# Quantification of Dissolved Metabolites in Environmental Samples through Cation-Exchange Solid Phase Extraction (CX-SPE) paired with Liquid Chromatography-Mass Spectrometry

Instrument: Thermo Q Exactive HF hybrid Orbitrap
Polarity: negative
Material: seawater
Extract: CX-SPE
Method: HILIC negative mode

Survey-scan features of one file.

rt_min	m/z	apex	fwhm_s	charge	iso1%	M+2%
14.62	166.062	8.6e4	14	-	-	-
14.62	94.004	8.2e4	10	-	-	-
14.62	151.062	7.8e4	8	-	-	-
14.62	203.093	7.8e4	23	-	-	-
14.62	142.040	7.4e4	10	-	-	-
14.62	211.074	6.7e4	34	-	-	-
14.62	92.032	6.1e4	11	-	-	-
14.62	150.962	6.0e4	18	-	-	-
14.62	199.062	5.9e4	28	-	-	-
14.62	135.019	5.8e4	7	-	-	-
14.62	237.090	5.7e4	16	-	-	-
14.62	218.068	5.4e4	8	-	-	-
14.62	162.030	4.9e4	51	-	-	-
14.62	217.072	4.8e4	18	-	-	-
14.62	188.094	4.8e4	16	-	-	-
14.62	232.084	4.4e4	8	-	-	-
14.62	224.094	4.4e4	13	-	-	-
14.62	149.035	4.4e4	23	-	-	-
14.62	168.077	4.4e4	14	-	-	-
14.62	215.094	4.3e4	9	-	-	-
14.62	141.030	4.3e4	24	-	-	-
14.62	121.059	4.1e4	12	-	-	-
14.62	190.062	4.0e4	13	-	-	-
14.62	172.070	4.0e4	9	-	-	-
14.62	148.062	4.0e4	12	-	-	-
14.62	164.057	3.9e4	9	-	-	-
14.62	115.050	3.7e4	65	-	-	-
14.62	241.085	3.6e4	16	-	-	-
14.64	161.083	9.2e4	12	-	-	-
14.65	108.019	2.5e5	11	-	-	-
14.65	202.073	1.5e5	12	-	-	-
14.65	161.046	1.5e5	15	-	-	-
14.65	216.089	1.4e5	12	-	-	-
14.65	264.899	1.4e5	19	-	-	-
14.65	140.046	1.2e5	13	-	-	-
14.65	146.035	1.2e5	13	-	-	-
14.65	201.078	1.1e5	12	-	-	-
14.65	191.094	9.2e4	15	-	-	-
14.65	160.062	8.9e4	10	-	-	-
14.65	196.062	8.3e4	30	-	-	-
14.65	104.024	7.7e4	6	-	-	-
14.65	243.100	7.6e4	5	-	-	-
14.65	137.046	7.1e4	8	-	-	-
14.65	135.030	6.8e4	22	-	-	-
14.65	199.074	6.7e4	7	-	-	-
14.65	176.082	5.9e4	13	-	-	-
14.65	154.062	5.9e4	7	-	-	-
14.65	79.029	5.8e4	16	-	-	-
14.65	176.057	5.7e4	5	-	-	-
14.65	94.040	5.4e4	9	-	-	-
14.65	176.046	5.1e4	13	-	-	-
14.65	143.035	4.3e4	10	-	-	-
14.65	289.950	4.3e4	16	-	-	-
14.65	229.084	4.3e4	23	-	-	-
14.65	155.036	4.3e4	12	-	-	-
14.65	177.041	4.2e4	18	-	-	-
14.65	436.836	4.1e4	18	-	-	-
14.65	207.088	4.0e4	13	-	-	-
14.65	180.077	3.9e4	40	-	-	-
14.65	158.035	3.6e4	14	-	-	-
14.65	215.068	3.5e4	7	-	-	-
14.67	224.906	2.3e5	17	-	-	-
14.67	210.972	1.9e5	23	-	-	-
14.67	370.864	7.8e4	13	-	-	-
14.67	212.133	7.6e4	32	-	-	-
14.67	287.954	7.2e4	24	-	-	-
14.67	209.976	5.7e4	22	-	-	-
14.67	200.057	5.7e4	13	-	-	-
14.67	200.965	4.7e4	9	-	-	-
14.67	159.011	4.0e4	7	-	-	-
14.67	185.046	3.8e4	4	-	-	-
14.67	269.116	3.8e4	10	-	-	-
14.69	307.986	4.8e4	11	-	-	-
14.70	61.004	4.3e4	10	-	-	-
14.70	366.838	4.1e4	8	-	-	-
14.72	61.116	1.3e5	13	-	-	-
14.72	61.006	3.8e4	11	-	-	-
14.73	141.000	1.5e5	39	-	-	-
14.75	300.866	8.9e4	11	-	-	-
14.75	125.899	8.5e4	30	-	-	-
14.77	262.954	1.3e5	14	-	-	-
14.77	157.011	5.3e4	54	-	-	-
14.78	140.974	3.8e4	11	-	-	-
14.78	157.086	3.7e4	31	-	-	-
14.80	116.024	1.6e5	5	-	-	-
14.80	61.116	1.5e5	6	-	-	-
14.80	210.079	1.1e5	11	-	-	-
14.80	77.969	1.1e5	44	-	-	-
14.80	169.051	7.1e4	9	-	-	-
14.80	117.020	6.0e4	11	-	-	-
14.80	177.041	4.7e4	7	-	-	-
14.80	158.035	4.3e4	12	-	-	-
14.80	241.085	3.5e4	17	-	-	-
14.81	270.939	1.7e5	16	-	-	-
14.81	120.937	1.1e5	20	-	-	-
14.81	598.740	6.2e4	6	-	-	-
14.81	348.917	5.2e4	25	-	-	-
14.83	196.923	2.5e5	11	-	-	-
14.83	478.791	1.2e5	14	-	-	-
14.83	576.758	8.1e4	13	-	-	-
14.83	227.084	6.6e4	32	-	-	-
14.83	314.878	6.2e4	14	-	-	-
14.83	612.830	5.7e4	13	-	-	-
14.83	93.017	3.6e4	60	-	-	-
14.85	191.019	1.6e5	19	-	-	-
14.85	243.088	8.1e4	22	-	-	-
14.85	61.036	6.4e4	14	-	-	-
14.85	196.931	6.0e4	8	-	-	-
14.85	227.079	3.8e4	11	-	-	-
14.85	81.952	3.8e4	4	-	-	-
14.86	254.912	9.6e4	14	-	-	-
14.86	95.951	9.3e4	18	-	-	-
14.86	180.942	5.8e4	12	-	-	-
14.86	210.992	5.6e4	12	-	-	-
14.86	140.071	4.3e4	30	-	-	-
14.88	308.049	1.2e5	15	-	-	-
14.88	218.905	1.0e5	16	-	-	-
14.88	253.915	9.4e4	12	-	-	-
14.88	134.915	9.0e4	18	-	-	-
14.88	528.951	6.4e4	10	-	-	-
14.88	195.927	5.2e4	6	-	-	-
14.88	162.030	4.0e4	21	-	-	-
14.88	122.071	3.6e4	36	-	-	-
14.89	358.842	1.5e5	18	-	-	-
14.89	456.809	1.4e5	13	-	-	-
14.89	271.926	6.8e4	8	-	-	-
14.89	132.020	5.8e4	26	-	-	-
14.89	96.712	4.0e4	10	-	-	-
14.89	97.207	3.8e4	8	-	-	-
14.89	452.877	3.7e4	10	-	-	-
14.91	336.860	2.6e5	15	-	-	-
14.91	61.017	9.8e4	31	-	-	-
14.91	409.002	7.4e4	11	-	-	-
14.91	348.903	7.3e4	15	-	-	-
14.91	212.017	7.0e4	65	-	-	-
14.91	96.941	6.9e4	15	-	-	-
14.91	218.944	6.6e4	12	-	-	-
14.91	620.723	5.0e4	7	-	-	-
14.91	684.972	4.5e4	11	-	-	-
14.91	158.016	4.2e4	12	-	-	-
14.93	238.892	2.2e5	25	-	-	-
14.93	61.027	8.7e4	12	-	-	-
14.93	138.984	6.0e4	17	-	-	-
14.93	114.994	5.2e4	10	-	-	-
14.93	272.922	4.2e4	11	-	-	-
14.93	232.883	4.0e4	12	-	-	-
14.94	203.056	1.0e5	19	-	-	-
14.94	492.880	9.3e4	14	-	-	-
14.94	500.772	7.1e4	16	-	-	-
14.94	230.997	6.7e4	16	-	-	-
14.94	215.010	4.4e4	276	-	-	-
14.94	164.035	3.8e4	13	-	-	-
14.96	66.009	2.4e5	17	-	-	-
14.96	216.981	2.3e5	10	-	-	-
14.96	115.014	4.4e4	14	-	-	-
14.96	217.072	3.8e4	18	-	-	-
14.97	330.893	6.3e4	13	-	-	-
14.97	522.754	3.8e4	8	-	-	-
14.97	330.961	3.7e4	8	-	-	-
14.99	61.996	2.9e5	11	-	-	-
14.99	260.874	2.0e5	28	-	-	-
14.99	380.823	1.1e5	17	-	-	-
14.99	139.006	9.1e4	93	-	-	-
14.99	366.838	5.7e4	13	-	-	-
14.99	139.039	5.0e4	8	-	-	-
15.01	402.805	6.6e4	20	-	-	-
15.01	141.030	3.6e4	20	-	-	-
15.02	212.132	6.8e4	34	-	-	-
15.02	61.005	5.2e4	9	-	-	-
15.02	174.908	4.2e4	27	-	-	-
15.04	61.116	1.8e5	14	-	-	-
15.04	127.896	4.0e4	10	-	-	-
15.04	272.884	3.8e4	10	-	-	-
15.05	227.081	5.3e4	11	-	-	-
15.05	218.105	4.0e4	9	-	-	-
15.07	235.954	6.4e4	42	-	-	-
15.07	406.831	3.8e4	21	-	-	-
15.07	472.802	3.6e4	12	-	-	-
15.09	224.906	2.6e5	57	-	-	-
15.09	264.899	1.9e5	38	-	-	-
15.10	154.062	4.4e4	20	-	-	-
15.10	220.084	3.6e4	16	-	-	-
15.14	173.035	4.6e4	44	-	-	-
15.14	240.881	3.9e4	48	-	-	-
15.15	174.954	1.0e5	67	-	-	-
15.15	210.932	6.3e4	28	-	-	-
15.17	155.946	6.4e4	25	-	-	-
15.19	173.957	1.4e5	71	-	-	-
15.22	208.934	1.2e5	28	-	-	-
15.22	61.116	1.1e5	7	-	-	-
15.22	77.969	1.0e5	90	-	-	-
15.22	330.871	8.6e4	25	-	-	-
15.22	436.835	5.8e4	43	-	-	-
15.22	286.913	3.5e4	38	-	-	-
15.23	61.997	2.3e5	7	-	-	-
15.23	232.925	1.3e5	69	-	-	-
15.23	61.009	3.8e4	7	-	-	-
15.28	370.864	7.2e4	66	-	-	-
15.28	250.037	3.8e4	14	-	-	-
15.30	61.004	4.8e4	23	-	-	-
